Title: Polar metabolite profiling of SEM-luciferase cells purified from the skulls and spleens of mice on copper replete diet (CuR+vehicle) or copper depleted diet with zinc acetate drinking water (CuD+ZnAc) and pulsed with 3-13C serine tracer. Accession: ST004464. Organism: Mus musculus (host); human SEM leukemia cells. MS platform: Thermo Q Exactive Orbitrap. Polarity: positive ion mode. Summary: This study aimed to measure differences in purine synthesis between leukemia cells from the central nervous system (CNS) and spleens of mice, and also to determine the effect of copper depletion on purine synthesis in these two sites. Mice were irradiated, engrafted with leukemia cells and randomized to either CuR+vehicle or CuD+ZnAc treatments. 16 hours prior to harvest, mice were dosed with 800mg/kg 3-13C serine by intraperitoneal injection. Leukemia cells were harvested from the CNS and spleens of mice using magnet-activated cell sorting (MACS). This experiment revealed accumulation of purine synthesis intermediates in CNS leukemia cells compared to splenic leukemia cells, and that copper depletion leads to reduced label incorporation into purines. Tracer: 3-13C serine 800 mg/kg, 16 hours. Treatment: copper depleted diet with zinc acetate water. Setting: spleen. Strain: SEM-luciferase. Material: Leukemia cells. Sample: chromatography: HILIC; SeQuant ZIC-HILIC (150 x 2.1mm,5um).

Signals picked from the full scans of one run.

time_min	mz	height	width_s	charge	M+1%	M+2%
4.82	483.379	9.8e4	93	-	-	-
4.82	415.150	6.9e4	7	-	-	-
4.84	435.913	2.4e5	39	-	-	-
4.84	334.099	1.7e5	40	-	-	-
4.84	846.876	1.7e5	37	-	-	-
4.84	368.406	1.6e5	54	-	-	-
4.84	736.509	9.5e4	24	-	-	-
4.84	295.215	8.9e4	6	-	-	-
4.86	377.307	1.3e5	120	-	-	-
4.86	311.025	1.2e5	29	-	-	-
4.86	831.879	1.0e5	8	-	-	-
4.86	140.034	1.0e5	17	-	-	-
4.86	484.224	8.3e4	10	-	-	-
4.88	403.097	2.0e5	80	-	-	-
4.88	130.061	1.7e5	57	-	-	-
4.88	127.072	1.5e5	16	-	-	-
4.88	347.092	1.2e5	22	-	-	-
4.88	193.001	1.1e5	67	-	-	-
4.88	282.123	1.1e5	69	-	-	-
4.88	762.563	1.0e5	29	-	-	-
4.88	210.111	1.0e5	69	-	-	-
4.88	184.132	1.0e5	55	-	-	-
4.88	256.257	1.0e5	8	-	-	-
4.88	198.112	8.3e4	25	-	-	-
4.90	102.091	9.0e4	8	-	-	-
4.90	336.296	9.0e4	16	-	-	-
4.90	433.305	8.7e4	7	-	-	-
4.92	215.128	1.4e5	21	-	-	-
4.92	146.059	6.7e4	13	-	-	-
4.94	166.107	2.3e5	18	-	-	-
4.94	198.103	1.6e5	23	-	-	-
4.94	151.061	1.3e5	24	-	-	-
4.94	295.142	1.2e5	53	-	-	-
4.94	238.195	1.1e5	24	-	-	-
4.94	813.652	1.1e5	49	-	-	-
4.94	84.063	9.1e4	10	-	-	-
4.94	448.337	8.9e4	13	-	-	-
4.94	214.089	7.3e4	6	-	-	-
4.94	152.106	7.2e4	6	-	-	-
4.96	133.031	4.0e5	21	-	-	-
4.96	107.065	1.5e5	24	-	-	-
4.96	156.078	1.1e5	23	-	-	-
4.96	150.127	9.8e4	12	-	-	-
4.96	304.288	9.7e4	42	-	-	-
4.96	354.211	9.2e4	47	-	-	-
4.96	445.920	7.6e4	12	-	-	-
4.96	678.445	7.4e4	6	-	-	-
4.98	241.150	8.5e4	27	-	-	-
4.99	227.172	1.0e5	7	-	-	-
4.99	104.052	8.9e4	16	-	-	-
4.99	369.365	8.9e4	12	-	-	-
4.99	328.161	7.7e4	10	-	-	-
5.01	140.044	2.9e5	22	-	-	-
5.01	157.071	2.1e5	17	-	-	-
5.01	172.066	1.4e5	24	-	-	-
5.01	864.415	9.8e4	9	-	-	-
5.01	217.101	9.3e4	70	-	-	-
5.01	89.115	7.9e4	12	-	-	-
5.03	137.045	4.0e5	39	-	-	-
5.03	452.902	1.4e5	46	-	-	-
5.03	439.356	1.2e5	78	-	-	-
5.03	152.053	1.2e5	15	-	-	-
5.03	280.181	1.0e5	43	-	-	-
5.03	305.145	9.8e4	52	-	-	-
5.03	103.955	6.8e4	6	-	-	-
5.03	121.028	6.7e4	13	-	-	-
5.05	95.060	1.2e5	50	-	-	-
5.05	448.207	9.9e4	21	-	-	-
5.05	571.427	9.3e4	73	-	-	-
5.05	172.115	8.5e4	39	-	-	-
5.05	120.101	8.3e4	10	-	-	-
5.07	155.074	1.5e5	20	-	-	-
5.07	214.142	8.5e4	24	-	-	-
5.07	98.096	8.4e4	8	-	-	-
5.07	280.091	7.1e4	13	-	-	-
5.07	785.556	6.9e4	8	-	-	-
5.07	213.194	6.7e4	9	-	-	-
5.11	255.037	1.5e5	16	-	-	-
5.11	163.132	1.0e5	72	-	-	-
5.11	208.131	8.9e4	15	-	-	-
5.11	443.309	8.4e4	65	-	-	-
5.11	238.175	6.4e4	14	-	-	-
5.13	157.169	4.3e5	49	-	-	-
5.13	185.091	4.1e5	6	-	-	-
5.13	138.054	2.0e5	60	-	-	-
5.13	203.102	1.6e5	15	-	-	-
5.13	556.408	1.1e5	98	-	-	-
5.13	143.081	1.1e5	38	-	-	-
5.13	216.084	1.0e5	51	-	-	-
5.13	138.066	1.0e5	10	-	-	-
5.13	152.081	1.0e5	16	-	-	-
5.13	366.986	9.7e4	41	-	-	-
5.13	163.075	8.9e4	50	-	-	-
5.13	615.454	8.0e4	8	-	-	-
5.13	230.135	6.6e4	8	-	-	-
5.13	72.044	6.6e4	5	-	-	-
5.13	172.141	6.4e4	10	-	-	-
5.15	112.086	5.2e5	10	-	-	-
5.15	97.076	3.5e5	10	-	-	-
5.15	140.081	3.4e5	7	-	-	-
5.15	137.082	3.3e5	6	-	-	-
5.15	154.097	2.5e5	6	-	-	-
5.15	136.086	2.0e5	16	-	-	-
5.15	165.113	1.9e5	12	-	-	-
5.15	163.097	1.6e5	16	-	-	-
5.15	658.475	1.6e5	60	-	-	-
5.15	175.097	1.5e5	7	-	-	-
5.15	127.086	1.4e5	8	-	-	-
5.15	236.145	9.5e4	8	-	-	-
5.15	220.115	9.2e4	20	-	-	-
5.15	238.085	8.9e4	35	-	-	-
5.15	142.049	7.7e4	22	-	-	-
5.15	258.162	7.6e4	13	-	-	-
5.17	204.132	3.0e5	21	-	-	-
5.17	144.101	7.4e4	15	-	-	-
5.21	736.510	7.4e4	12	-	-	-
5.21	746.531	7.3e4	8	-	-	-
5.21	152.106	6.8e4	24	-	-	-
5.21	274.266	5.8e4	6	-	-	-
5.23	256.257	1.0e5	22	-	-	-
5.23	328.161	7.6e4	9	-	-	-
5.23	162.112	7.2e4	6	-	-	-
5.23	227.172	6.9e4	13	-	-	-
5.25	217.068	7.2e4	30	-	-	-
5.26	130.153	1.4e5	27	-	-	-
5.26	84.063	7.6e4	10	-	-	-
5.26	191.163	7.1e4	41	-	-	-
5.26	502.213	6.9e4	12	-	-	-
5.26	720.557	6.7e4	6	-	-	-
5.26	88.021	6.6e4	9	-	-	-
5.26	122.081	5.6e4	9	-	-	-
5.28	708.453	2.4e5	255	-	-	-
5.28	528.369	8.7e4	14	-	-	-
5.28	240.191	7.9e4	27	-	-	-
5.28	208.131	7.8e4	28	-	-	-
5.28	132.165	7.1e4	14	-	-	-
5.28	319.052	5.8e4	10	-	-	-
5.30	792.573	1.1e5	21	-	-	-
5.30	147.080	6.7e4	19	-	-	-
5.30	634.419	5.6e4	12	-	-	-
5.32	129.104	4.6e5	17	-	-	-
5.34	130.163	1.2e5	51	-	-	-
5.36	174.075	6.5e4	14	-	-	-
5.38	140.034	9.4e4	26	-	-	-
5.38	720.557	7.9e4	7	-	-	-
5.38	762.564	7.5e4	10	-	-	-
5.38	753.487	7.4e4	20	-	-	-
5.38	149.059	7.4e4	6	-	-	-
5.38	121.028	7.4e4	7	-	-	-
5.38	198.112	7.1e4	15	-	-	-
5.38	793.577	6.8e4	9	-	-	-
5.38	336.296	6.6e4	6	-	-	-
5.38	309.215	6.5e4	12	-	-	-
5.38	678.446	6.4e4	12	-	-	-
5.40	233.061	1.5e5	30	-	-	-
5.40	115.050	1.3e5	34	-	-	-
5.40	84.044	1.2e5	55	-	-	-
5.40	159.076	1.0e5	29	-	-	-
5.40	222.109	8.4e4	50	-	-	-
5.40	260.178	8.3e4	9	-	-	-
5.40	128.106	6.3e4	29	-	-	-
5.40	300.205	5.9e4	15	-	-	-
5.42	232.077	8.9e4	28	-	-	-
5.42	235.908	7.9e4	30	-	-	-
5.42	262.084	7.5e4	17	-	-	-
5.42	122.081	5.9e4	17	-	-	-
5.44	134.081	1.2e5	21	-	-	-
5.44	213.158	1.2e5	92	-	-	-
5.44	90.055	1.1e5	67	-	-	-
5.44	233.910	9.8e4	36	-	-	-
5.44	144.174	8.1e4	17	-	-	-
5.44	304.288	7.6e4	22	-	-	-
5.46	174.039	5.1e5	27	-	-	-
5.46	428.059	4.9e5	7	-	-	-
5.46	383.074	4.7e5	3	-	-	-
5.46	349.071	3.0e5	7	-	-	-
5.46	365.064	2.2e5	6	-	-	-
5.46	444.018	2.1e5	5	-	-	-
5.46	409.055	2.1e5	8	-	-	-
5.46	215.064	9.1e4	14	-	-	-
5.46	126.066	8.9e4	19	-	-	-
5.46	347.092	8.4e4	21	-	-	-
5.46	810.526	8.4e4	14	-	-	-
5.46	229.150	7.6e4	22	-	-	-
5.46	142.086	7.4e4	51	-	-	-
5.46	173.164	6.0e4	19	-	-	-
5.46	103.955	5.9e4	17	-	-	-
5.46	212.126	5.5e4	19	-	-	-
5.48	146.044	1.8e5	21	-	-	-
5.48	234.181	6.0e4	13	-	-	-
5.50	210.059	3.2e5	23	-	-	-
5.50	148.096	2.4e5	26	-	-	-
5.52	210.183	7.6e4	13	-	-	-
5.52	502.214	5.9e4	8	-	-	-
5.54	155.154	1.6e5	19	-	-	-
5.54	256.257	7.0e4	7	-	-	-
5.54	72.044	5.9e4	8	-	-	-
5.55	130.086	1.5e5	24	-	-	-
5.55	143.044	8.0e4	21	-	-	-
5.55	811.572	7.2e4	14	-	-	-
